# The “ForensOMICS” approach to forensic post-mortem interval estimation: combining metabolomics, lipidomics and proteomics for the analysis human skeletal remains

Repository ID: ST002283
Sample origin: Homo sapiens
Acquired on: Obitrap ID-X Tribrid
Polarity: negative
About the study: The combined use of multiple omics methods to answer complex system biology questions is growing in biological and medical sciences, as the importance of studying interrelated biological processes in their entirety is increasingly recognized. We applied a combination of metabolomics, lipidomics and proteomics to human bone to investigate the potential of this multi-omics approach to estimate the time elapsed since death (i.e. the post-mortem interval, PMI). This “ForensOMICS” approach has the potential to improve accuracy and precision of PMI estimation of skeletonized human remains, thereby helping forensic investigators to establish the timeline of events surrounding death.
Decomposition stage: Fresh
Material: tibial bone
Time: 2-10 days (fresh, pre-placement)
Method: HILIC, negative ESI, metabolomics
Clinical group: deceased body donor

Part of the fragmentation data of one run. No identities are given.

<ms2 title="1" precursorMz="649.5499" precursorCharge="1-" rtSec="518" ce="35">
<mz>79.1119 110.9511 135.1381 155.0363 236.8876 297.2041 301.8453 336.7611 467.2632 613.3926</mz>
<intensity>59 67 72 62 62 64 62 60 73 100</intensity>
</ms2>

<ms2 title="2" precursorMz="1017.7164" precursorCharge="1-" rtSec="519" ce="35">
<mz>112.9850 135.9664 196.9040 349.3610 352.9324 422.7809 478.8161 641.0052 867.7035 925.6846</mz>
<intensity>73 80 81 77 75 81 96 80 89 100</intensity>
</ms2>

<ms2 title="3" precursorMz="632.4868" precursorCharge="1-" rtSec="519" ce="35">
<mz>356.2788</mz>
<intensity>100</intensity>
</ms2>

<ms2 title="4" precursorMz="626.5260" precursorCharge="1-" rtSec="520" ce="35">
<mz>80.8948 82.9505 118.9319 125.0526 217.1835 293.0901</mz>
<intensity>73 72 76 80 100 76</intensity>
</ms2>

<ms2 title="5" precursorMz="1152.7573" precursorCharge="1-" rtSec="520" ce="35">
<mz>132.0629 205.0493 240.8982 275.8555 342.8404 620.5955 782.6485 969.2949 1106.7511 1149.7750</mz>
<intensity>5 5 5 6 6 8 8 6 100 7</intensity>
</ms2>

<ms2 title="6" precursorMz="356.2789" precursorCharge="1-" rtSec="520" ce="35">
<mz>63.0214 85.9539 85.9876 124.1482 168.9410 261.2913 356.2789</mz>
<intensity>4 4 4 6 4 4 100</intensity>
</ms2>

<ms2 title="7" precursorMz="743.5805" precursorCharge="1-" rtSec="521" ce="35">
<mz>144.1404 166.0383 172.2044 182.9108 212.8310 222.1088 332.8984 348.7236 356.3060 697.3814</mz>
<intensity>37 44 36 36 39 42 43 42 44 100</intensity>
</ms2>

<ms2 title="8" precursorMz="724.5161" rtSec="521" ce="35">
<mz>131.0113 188.1957 232.8313 277.0450 362.4373 535.9517 545.1438 564.6806 678.6036</mz>
<intensity>59 66 58 58 73 64 65 68 100</intensity>
</ms2>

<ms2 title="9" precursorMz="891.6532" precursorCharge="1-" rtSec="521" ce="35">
<mz>92.9100 103.1282 126.8671 179.9705 198.9793 600.6995 633.4765 775.3213 779.1861</mz>
<intensity>49 52 58 65 86 85 88 100 85</intensity>
</ms2>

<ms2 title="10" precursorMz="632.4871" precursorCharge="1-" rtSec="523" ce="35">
<mz>356.2788</mz>
<intensity>100</intensity>
</ms2>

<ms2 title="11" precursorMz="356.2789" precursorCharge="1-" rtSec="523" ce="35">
<mz>61.9786 81.9966 85.9630 105.9143 109.8438 152.1721 181.7991 275.8969 317.9660 356.2789</mz>
<intensity>10 10 9 9 9 10 8 10 10 100</intensity>
</ms2>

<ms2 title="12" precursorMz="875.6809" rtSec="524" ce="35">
<mz>106.0740 111.9334 168.0421 189.1349 246.8164 280.9220 613.8293 815.6606 823.2170</mz>
<intensity>9 6 12 11 11 14 15 100 13</intensity>
</ms2>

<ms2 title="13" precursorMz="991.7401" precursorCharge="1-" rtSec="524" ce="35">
<mz>100.9329 115.1500 145.1074 181.8637 193.0762 195.7924 372.9897 373.0167 633.7386 699.0549</mz>
<intensity>96 53 65 76 84 82 82 78 88 100</intensity>
</ms2>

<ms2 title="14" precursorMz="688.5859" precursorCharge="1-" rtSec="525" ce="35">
<mz>291.2387 345.3158 374.0067 388.3549 463.2863 552.3344 553.3362 559.9227 643.3860 643.5839</mz>
<intensity>14 14 15 15 28 17 84 14 42 100</intensity>
</ms2>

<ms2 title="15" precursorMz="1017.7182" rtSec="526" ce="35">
<mz>105.9881 112.9847 160.9422 182.8608 185.0404 317.2096 387.7921 456.1420 602.1166 979.6985</mz>
<intensity>57 74 67 86 96 93 95 96 100 92</intensity>
</ms2>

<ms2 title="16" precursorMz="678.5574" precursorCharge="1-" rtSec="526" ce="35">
<mz>88.9197 132.9638 136.8215 192.2194 401.4576 448.1370</mz>
<intensity>76 84 97 91 100 93</intensity>
</ms2>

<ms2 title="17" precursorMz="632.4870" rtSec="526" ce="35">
<mz>89.9696 229.9981 354.3540 356.2789 536.2695 605.2009</mz>
<intensity>17 18 19 100 20 20</intensity>
</ms2>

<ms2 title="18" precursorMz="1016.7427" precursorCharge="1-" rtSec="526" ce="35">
<mz>106.0278 135.9875 235.1892 295.2404 413.0618 493.3443 616.2435 688.8907 914.6022 1014.7930</mz>
<intensity>63 58 81 76 96 79 84 100 96 79</intensity>
</ms2>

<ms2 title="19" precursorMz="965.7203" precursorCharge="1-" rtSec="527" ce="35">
<mz>198.0410 249.8958 277.8655 400.8049 427.1258 446.5021 466.0178 504.4096 627.5404 889.1473</mz>
<intensity>77 87 86 86 77 84 87 90 81 100</intensity>
</ms2>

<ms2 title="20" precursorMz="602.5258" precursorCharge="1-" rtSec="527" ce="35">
<mz>119.1275 150.0032 228.8131 324.3484 476.9519</mz>
<intensity>96 100 97 96 100</intensity>
</ms2>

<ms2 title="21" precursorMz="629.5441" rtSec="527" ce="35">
<mz>149.0552 190.8113 314.0457 378.3940 379.0002 457.7780 466.2508 563.0172 568.6970 583.2931</mz>
<intensity>94 90 91 90 98 98 100 95 99 93</intensity>
</ms2>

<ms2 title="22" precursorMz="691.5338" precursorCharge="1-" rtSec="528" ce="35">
<mz>112.9846 391.2323 628.5201 646.5309</mz>
<intensity>4 4 75 100</intensity>
</ms2>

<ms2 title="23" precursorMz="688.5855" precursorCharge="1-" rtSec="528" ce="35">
<mz>112.9397 184.0426 454.9068 463.2877 553.3358 643.3849 643.5839</mz>
<intensity>14 13 14 22 100 64 78</intensity>
</ms2>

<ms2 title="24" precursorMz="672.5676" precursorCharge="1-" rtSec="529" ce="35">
<mz>92.8693 105.9300 138.9302 140.1216 151.0955 353.2649 379.3917 399.9194 494.3090 672.5699</mz>
<intensity>46 67 44 42 43 48 45 50 58 100</intensity>
</ms2>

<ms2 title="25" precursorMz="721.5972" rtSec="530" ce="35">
<mz>116.9187 152.1163 190.1606 327.9932 362.3317 457.3535 532.5945 545.9948 562.9781 675.3625</mz>
<intensity>82 78 86 89 100 90 85 96 81 95</intensity>
</ms2>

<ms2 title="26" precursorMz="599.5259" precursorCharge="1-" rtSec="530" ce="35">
<mz>91.8836 215.7632 228.2482 253.2688 264.8462 375.9901 441.1186 463.2711 553.3235 599.5270</mz>
<intensity>29 24 25 30 26 25 31 100 42 35</intensity>
</ms2>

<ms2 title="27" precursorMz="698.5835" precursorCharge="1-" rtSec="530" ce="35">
<mz>81.0755 89.0117 128.1348 131.1115 296.1996 328.3094 482.3327 524.7522 639.1948 698.5846</mz>
<intensity>66 65 69 75 88 77 86 76 74 100</intensity>
</ms2>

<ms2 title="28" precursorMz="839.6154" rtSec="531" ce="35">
<mz>239.9633 275.2736 406.7852 428.3669 482.3521 534.1628 577.7499 689.0060 696.7968 703.5551</mz>
<intensity>83 81 96 80 90 90 95 99 87 100</intensity>
</ms2>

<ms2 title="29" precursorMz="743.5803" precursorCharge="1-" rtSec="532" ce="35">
<mz>139.9503 189.8793 295.3362 375.7402 412.4445 443.0266 476.1227 516.1342 561.0085 697.3806</mz>
<intensity>43 55 43 46 43 48 56 54 51 100</intensity>
</ms2>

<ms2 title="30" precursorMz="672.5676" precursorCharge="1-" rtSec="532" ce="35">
<mz>184.9789 322.2295 551.6932 626.4068 644.7075 672.5668</mz>
<intensity>53 55 53 92 53 100</intensity>
</ms2>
